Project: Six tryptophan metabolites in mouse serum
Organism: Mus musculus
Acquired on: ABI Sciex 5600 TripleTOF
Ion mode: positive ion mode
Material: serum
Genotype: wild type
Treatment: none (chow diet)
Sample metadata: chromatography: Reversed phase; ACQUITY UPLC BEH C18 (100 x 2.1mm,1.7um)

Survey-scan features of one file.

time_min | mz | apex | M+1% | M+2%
16.97 | 583.3826 | 1.2e3 | - | -
16.97 | 875.5847 | 9.1e2 | - | -
16.97 | 824.5777 | 8.8e2 | - | -
17.01 | 676.4548 | 1.3e3 | - | -
17.01 | 803.6015 | 9.6e2 | - | -
17.01 | 407.7448 | 6.1e2 | - | -
17.05 | 805.6170 | 1.1e3 | - | -
17.05 | 677.4486 | 6.5e2 | - | -
17.14 | 383.1649 | 2.0e3 | - | -
17.14 | 768.5569 | 1.4e3 | - | -
17.14 | 305.2480 | 1.4e3 | - | -
17.14 | 850.5830 | 1.3e3 | - | -
17.14 | 685.4313 | 6.7e2 | - | -
17.18 | 839.6273 | 1.5e3 | - | -
17.18 | 801.5814 | 1.4e3 | - | -
17.18 | 838.5591 | 1.2e3 | - | -
17.18 | 802.0327 | 1.0e3 | - | -
17.18 | 694.4524 | 1.0e3 | - | -
17.18 | 840.5420 | 7.9e2 | - | -
17.22 | 847.5480 | 2.0e3 | - | -
17.22 | 774.5632 | 1.9e3 | - | -
17.22 | 824.5701 | 1.5e3 | - | -
17.22 | 829.0523 | 1.2e3 | - | -
17.22 | 892.8714 | 1.1e3 | - | -
17.22 | 826.5908 | 8.2e2 | - | -
17.22 | 840.9490 | 7.4e2 | - | -
17.27 | 857.5828 | 2.0e3 | - | -
17.27 | 780.0712 | 1.9e3 | - | -
17.27 | 311.1517 | 1.7e3 | - | -
17.27 | 820.5816 | 1.5e3 | - | -
17.27 | 796.5683 | 1.1e3 | - | -
17.27 | 783.6528 | 1.1e3 | - | -
17.27 | 841.5648 | 1.0e3 | - | -
17.27 | 806.0584 | 9.1e2 | - | -
17.31 | 897.5651 | 1.6e3 | - | -
17.31 | 756.1566 | 1.0e3 | - | -
17.31 | 250.1779 | 1.0e3 | - | -
17.31 | 782.6450 | 7.8e2 | - | -
17.31 | 760.5113 | 6.1e2 | - | -
17.35 | 532.3531 | 1.3e3 | - | -
17.35 | 391.2842 | 1.2e3 | - | -
17.35 | 602.4148 | 1.1e3 | - | -
17.35 | 772.5731 | 1.1e3 | - | -
17.35 | 309.1322 | 8.7e2 | - | -
17.35 | 838.1521 | 6.5e2 | - | -
17.40 | 814.5491 | 1.7e3 | - | -
17.40 | 319.1598 | 1.3e3 | - | -
17.40 | 798.5387 | 9.2e2 | - | -
17.40 | 931.5714 | 8.7e2 | - | -
17.44 | 446.3720 | 1.7e3 | - | -
17.44 | 816.5808 | 1.0e3 | - | -
17.44 | 805.6289 | 9.9e2 | - | -
17.44 | 836.0265 | 8.6e2 | - | -
17.48 | 576.3300 | 2.1e3 | - | -
17.48 | 703.5766 | 2.0e3 | - | -
17.48 | 531.2759 | 1.6e3 | - | -
17.48 | 816.5479 | 1.5e3 | - | -
17.48 | 406.7441 | 1.5e3 | - | -
17.48 | 929.4776 | 1.4e3 | - | -
17.48 | 834.5290 | 1.4e3 | - | -
17.48 | 850.5773 | 1.1e3 | - | -
17.53 | 836.5982 | 1.6e3 | - | -
17.53 | 874.5749 | 1.6e3 | - | -
17.53 | 880.4758 | 1.4e3 | - | -
17.53 | 430.2472 | 1.3e3 | - | -
17.53 | 122.0958 | 8.5e2 | - | -
17.53 | 522.3554 | 6.7e2 | - | -
17.53 | 884.4931 | 6.6e2 | - | -
17.53 | 124.0868 | 6.1e2 | - | -
17.57 | 844.5297 | 1.8e3 | 66 | -
17.57 | 767.5556 | 1.5e3 | - | -
17.57 | 836.5344 | 8.5e2 | - | -
17.57 | 788.6525 | 8.2e2 | - | -
17.61 | 814.5383 | 1.7e3 | - | -
17.61 | 896.5289 | 1.7e3 | - | -
17.61 | 743.5898 | 1.3e3 | - | -
17.61 | 674.4371 | 1.1e3 | - | -
17.61 | 664.4517 | 1.0e3 | - | -
17.61 | 423.7676 | 8.8e2 | - | -
17.66 | 868.5401 | 1.1e3 | - | -
17.66 | 476.3080 | 9.2e2 | - | -
17.66 | 836.9041 | 9.1e2 | - | -
17.66 | 876.5906 | 8.8e2 | - | -
17.66 | 773.5516 | 6.2e2 | - | -
17.70 | 858.5874 | 2.1e3 | - | -
17.70 | 876.5436 | 1.8e3 | - | -
17.70 | 742.5272 | 1.7e3 | - | -
17.70 | 798.5608 | 1.5e3 | - | -
17.70 | 818.0551 | 1.4e3 | - | -
17.70 | 645.4311 | 6.5e2 | - | -
17.74 | 805.0132 | 1.6e3 | - | -
17.74 | 811.5807 | 1.5e3 | - | -
17.74 | 406.7519 | 1.0e3 | - | -
17.79 | 432.7465 | 2.0e3 | - | -
17.79 | 824.5388 | 1.5e3 | - | -
17.83 | 816.5586 | 2.0e3 | - | -
17.83 | 756.1697 | 1.9e3 | - | -
17.83 | 408.7454 | 1.3e3 | - | -
17.83 | 408.2472 | 1.3e3 | - | -
17.83 | 410.7623 | 1.1e3 | - | -
17.83 | 336.3265 | 9.2e2 | - | -
17.83 | 502.3298 | 8.9e2 | - | -
17.83 | 659.4305 | 8.8e2 | - | -
17.87 | 907.5724 | 2.1e3 | - | -
17.87 | 896.5621 | 1.0e3 | - | -
17.87 | 733.5950 | 8.7e2 | - | -
17.87 | 504.3412 | 7.1e2 | - | -
17.92 | 776.5754 | 1.7e3 | - | -
17.92 | 397.1810 | 1.2e3 | - | -
17.96 | 928.4721 | 1.8e3 | - | -
17.96 | 354.3351 | 1.7e3 | - | -
17.96 | 774.5662 | 1.6e3 | - | -
17.96 | 823.5288 | 1.1e3 | - | -
18.00 | 878.5663 | 2.0e3 | - | -
18.00 | 804.0381 | 1.7e3 | - | -
18.00 | 814.5647 | 1.5e3 | - | -
18.00 | 341.1621 | 8.5e2 | - | -
18.04 | 335.1658 | 1.9e3 | - | -
18.04 | 820.5699 | 1.8e3 | - | -
18.04 | 814.5450 | 1.6e3 | - | -
18.09 | 870.5564 | 2.2e3 | - | -
18.09 | 836.5313 | 2.1e3 | - | -
18.09 | 731.6043 | 2.1e3 | - | -
18.09 | 824.0384 | 1.9e3 | - | -
18.09 | 803.0534 | 1.9e3 | - | -
18.09 | 507.3639 | 1.2e3 | - | -
18.09 | 860.4891 | 9.6e2 | - | -
18.09 | 615.4033 | 8.1e2 | - | -
18.09 | 98.9607 | 6.8e2 | - | -
18.13 | 785.5233 | 1.3e3 | - | -
18.13 | 770.0576 | 1.2e3 | - | -
18.13 | 830.0358 | 8.3e2 | - | -
18.17 | 754.5334 | 2.0e3 | - | -
18.17 | 813.5532 | 1.8e3 | - | -
18.22 | 357.3014 | 1.9e3 | - | -
18.22 | 762.4983 | 1.2e3 | - | -
18.30 | 678.4636 | 1.3e3 | - | -
18.30 | 414.7701 | 1.0e3 | - | -
18.35 | 501.3761 | 1.5e3 | - | -
18.35 | 309.1275 | 8.7e2 | - | -
18.39 | 774.5511 | 1.8e3 | - | -
18.39 | 800.5341 | 1.7e3 | - | -
18.43 | 433.7522 | 1.8e3 | - | -
18.43 | 496.4222 | 8.6e2 | - | -
18.43 | 124.0861 | 6.1e2 | - | -
18.48 | 825.5418 | 2.1e3 | - | -
18.48 | 805.0010 | 2.1e3 | - | -
18.48 | 809.5263 | 1.3e3 | - | -
18.48 | 759.6613 | 1.1e3 | - | -
18.48 | 413.3222 | 8.4e2 | - | -
18.52 | 406.2514 | 1.5e3 | - | -
18.52 | 60.0446 | 5.1e2 | - | -
18.56 | 810.0424 | 1.5e3 | - | -
18.56 | 387.1622 | 8.5e2 | - | -
18.56 | 827.5346 | 7.0e2 | - | -
18.61 | 822.5287 | 1.9e3 | - | -
18.61 | 814.5497 | 1.9e3 | - | -
18.61 | 833.5356 | 1.5e3 | - | -
18.65 | 410.7624 | 2.1e3 | - | -
18.65 | 707.5370 | 2.0e3 | - | -
18.65 | 788.0280 | 1.6e3 | - | -
18.65 | 832.6451 | 4.7e2 | - | -
18.65 | 69.9929 | 3.3e2 | - | -
18.69 | 846.5437 | 2.0e3 | - | -
18.69 | 860.4917 | 2.0e3 | - | -
18.69 | 791.5466 | 1.8e3 | - | -
18.69 | 385.1719 | 1.4e3 | - | -
18.69 | 796.5137 | 1.1e3 | - | -
18.69 | 85.9412 | 4.9e2 | - | -
18.74 | 840.9524 | 1.5e3 | - | -
18.74 | 818.5569 | 1.5e3 | - | -
18.74 | 928.4760 | 1.4e3 | - | -
18.74 | 409.2457 | 1.1e3 | - | -
18.78 | 423.2610 | 2.0e3 | - | -
18.78 | 430.3728 | 1.9e3 | - | -
18.78 | 124.0869 | 7.1e2 | - | -
18.82 | 848.5516 | 2.1e3 | - | -
18.82 | 433.2479 | 1.9e3 | - | -
18.82 | 804.6064 | 1.9e3 | - | -
18.82 | 391.2774 | 1.2e3 | - | -
18.86 | 430.7516 | 1.7e3 | - | -
18.86 | 857.5968 | 1.7e3 | - | -
18.86 | 837.0474 | 1.5e3 | - | -
18.86 | 813.5505 | 1.0e3 | - | -
18.86 | 387.8439 | 4.3e2 | - | -
18.91 | 385.1656 | 1.6e3 | - | -
18.95 | 777.5538 | 1.4e3 | - | -
18.95 | 770.0812 | 1.0e3 | - | -
18.95 | 800.5871 | 8.3e2 | - | -
18.95 | 309.1282 | 6.4e2 | - | -
18.95 | 390.0088 | 4.3e2 | - | -
18.99 | 796.5787 | 2.0e3 | - | -
18.99 | 836.0193 | 2.0e3 | - | -
18.99 | 339.1627 | 1.5e3 | - | -
18.99 | 384.2487 | 1.3e3 | - | -
19.04 | 407.2518 | 1.7e3 | - | -
19.04 | 228.1957 | 1.7e3 | - | -
19.04 | 740.5277 | 1.5e3 | - | -
19.08 | 703.5750 | 2.0e3 | - | -
19.08 | 799.0262 | 1.9e3 | - | -
